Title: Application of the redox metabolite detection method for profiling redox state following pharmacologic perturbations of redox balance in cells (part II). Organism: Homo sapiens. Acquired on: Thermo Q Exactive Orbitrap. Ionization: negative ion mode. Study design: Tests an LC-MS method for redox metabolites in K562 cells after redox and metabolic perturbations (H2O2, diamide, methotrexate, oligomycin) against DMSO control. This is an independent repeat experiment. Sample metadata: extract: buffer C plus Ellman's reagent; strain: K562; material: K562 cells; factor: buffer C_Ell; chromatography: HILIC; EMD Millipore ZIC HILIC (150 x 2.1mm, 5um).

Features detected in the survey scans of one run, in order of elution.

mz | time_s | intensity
608.838 | 637 | 9.9e4
573.968 | 637 | 9.5e4
728.798 | 637 | 8.5e4
576.901 | 637 | 8.1e4
219.063 | 637 | 7.4e4
326.005 | 637 | 6.6e4
207.045 | 637 | 6.5e4
343.949 | 638 | 7.1e5
610.803 | 638 | 3.7e5
174.947 | 639 | 3.5e5
510.861 | 639 | 3.2e5
194.937 | 639 | 2.9e5
194.956 | 639 | 2.7e5
534.805 | 639 | 2.4e5
586.856 | 639 | 1.7e5
241.012 | 639 | 1.3e5
88.988 | 639 | 1.3e5
632.785 | 639 | 1.1e5
154.981 | 639 | 9.4e4
482.988 | 639 | 9.4e4
194.997 | 639 | 8.8e4
316.869 | 639 | 8.8e4
302.968 | 639 | 7.0e4
380.946 | 639 | 6.7e4
473.082 | 639 | 6.6e4
161.046 | 641 | 4.7e5
488.878 | 641 | 3.5e5
118.952 | 641 | 2.5e5
476.959 | 641 | 2.0e5
261.027 | 641 | 1.7e5
478.923 | 641 | 1.6e5
93.035 | 641 | 1.2e5
223.029 | 641 | 1.1e5
163.062 | 641 | 9.7e4
136.962 | 641 | 9.0e4
269.027 | 641 | 7.6e4
96.965 | 641 | 7.2e4
414.887 | 641 | 7.0e4
428.858 | 641 | 6.6e4
390.901 | 642 | 8.5e5
624.804 | 642 | 1.6e5
319.038 | 643 | 5.3e5
260.026 | 643 | 3.7e5
96.973 | 643 | 3.2e5
502.952 | 643 | 1.5e5
246.073 | 643 | 1.1e5
416.843 | 643 | 1.0e5
276.980 | 643 | 8.7e4
364.992 | 643 | 6.2e4
133.009 | 645 | 4.0e5
133.019 | 645 | 3.3e5
179.047 | 645 | 2.9e5
274.025 | 645 | 2.2e5
630.822 | 645 | 2.2e5
492.943 | 645 | 2.1e5
526.824 | 645 | 1.8e5
319.012 | 645 | 1.8e5
387.118 | 645 | 1.7e5
333.028 | 645 | 1.7e5
72.993 | 645 | 1.7e5
398.887 | 645 | 1.6e5
574.938 | 645 | 1.6e5
176.928 | 645 | 1.6e5
230.991 | 645 | 1.4e5
308.058 | 645 | 1.3e5
312.978 | 645 | 1.2e5
250.972 | 645 | 1.2e5
265.148 | 645 | 1.1e5
316.910 | 645 | 1.0e5
323.062 | 645 | 9.8e4
155.000 | 645 | 9.1e4
519.205 | 645 | 8.9e4
578.961 | 645 | 8.9e4
252.973 | 645 | 8.6e4
238.977 | 645 | 8.6e4
256.237 | 645 | 8.1e4
395.028 | 645 | 7.3e4
496.864 | 645 | 7.1e4
654.767 | 645 | 6.6e4
646.787 | 645 | 6.1e4
403.556 | 645 | 6.0e4
135.945 | 645 | 5.9e4
275.022 | 646 | 6.7e5
238.012 | 646 | 1.9e5
196.951 | 647 | 6.7e5
71.014 | 647 | 5.7e5
532.843 | 647 | 3.7e5
434.865 | 647 | 3.0e5
174.017 | 647 | 2.2e5
423.162 | 647 | 2.0e5
454.977 | 647 | 1.9e5
338.989 | 647 | 1.5e5
119.017 | 647 | 1.4e5
467.045 | 647 | 1.3e5
347.003 | 647 | 1.3e5
428.847 | 647 | 1.2e5
74.991 | 647 | 1.1e5
290.982 | 647 | 9.1e4
694.898 | 647 | 7.3e4
239.077 | 647 | 7.0e4
366.068 | 647 | 6.9e4
226.013 | 649 | 1.5e5
652.803 | 649 | 5.9e4
157.124 | 650 | 7.0e5
273.002 | 650 | 6.1e5
299.015 | 650 | 6.1e5
125.025 | 650 | 4.4e5
359.120 | 650 | 3.9e5
133.020 | 650 | 3.5e5
201.038 | 650 | 3.4e5
311.169 | 650 | 3.3e5
141.020 | 650 | 3.2e5
377.014 | 650 | 3.0e5
421.227 | 650 | 2.9e5
349.023 | 650 | 2.8e5
193.036 | 650 | 2.7e5
194.957 | 650 | 2.3e5
285.997 | 650 | 2.3e5
159.030 | 650 | 2.2e5
401.017 | 650 | 2.1e5
135.971 | 650 | 2.0e5
314.993 | 650 | 2.0e5
294.928 | 650 | 2.0e5
236.903 | 650 | 1.9e5
177.041 | 650 | 1.8e5
361.018 | 650 | 1.7e5
365.054 | 650 | 1.6e5
321.064 | 650 | 1.6e5
345.024 | 650 | 1.6e5
336.888 | 650 | 1.6e5
429.021 | 650 | 1.3e5
351.038 | 650 | 1.3e5
398.957 | 650 | 1.3e5
364.945 | 650 | 1.3e5
215.033 | 650 | 1.2e5
379.029 | 650 | 1.2e5
370.979 | 650 | 1.1e5
437.178 | 650 | 1.0e5
330.880 | 650 | 1.0e5
519.053 | 650 | 9.8e4
276.025 | 650 | 9.3e4
348.026 | 650 | 9.1e4
378.982 | 650 | 9.0e4
326.188 | 650 | 8.7e4
192.052 | 650 | 8.6e4
118.999 | 650 | 8.5e4
264.952 | 650 | 8.2e4
309.047 | 650 | 7.9e4
364.984 | 650 | 7.0e4
662.991 | 650 | 6.9e4
374.997 | 650 | 6.6e4
202.072 | 650 | 6.6e4
330.871 | 650 | 6.5e4
309.102 | 650 | 6.5e4
394.068 | 650 | 6.4e4
302.052 | 650 | 6.2e4
258.039 | 650 | 6.1e4
364.057 | 650 | 6.1e4
92.022 | 650 | 6.0e4
332.031 | 650 | 5.9e4
334.880 | 651 | 5.2e5
396.084 | 651 | 7.8e4
427.055 | 651 | 6.5e4
177.004 | 652 | 6.7e5
254.913 | 652 | 5.2e5
395.064 | 652 | 2.8e5
170.997 | 652 | 2.7e5
397.080 | 652 | 2.5e5
87.045 | 652 | 2.1e5
409.147 | 652 | 1.7e5
235.014 | 652 | 1.7e5
270.986 | 652 | 1.6e5
304.992 | 652 | 1.3e5
353.507 | 652 | 1.2e5
285.019 | 652 | 1.2e5
155.000 | 652 | 1.1e5
385.063 | 652 | 1.0e5
200.986 | 652 | 9.0e4
166.044 | 652 | 8.5e4
121.041 | 652 | 8.4e4
379.070 | 652 | 8.2e4
178.993 | 652 | 7.8e4
98.025 | 652 | 7.8e4
230.997 | 652 | 7.8e4
361.452 | 652 | 7.8e4
275.041 | 652 | 7.7e4
424.043 | 652 | 7.5e4
226.018 | 652 | 7.4e4
396.992 | 652 | 6.9e4
499.072 | 652 | 6.7e4
395.131 | 652 | 6.2e4
236.041 | 652 | 5.9e4
333.019 | 652 | 5.8e4
351.058 | 653 | 1.1e5
342.523 | 653 | 9.8e4
549.063 | 653 | 7.1e4
325.185 | 654 | 2.9e5
96.960 | 654 | 2.8e5
312.464 | 654 | 2.0e5
339.201 | 654 | 2.0e5
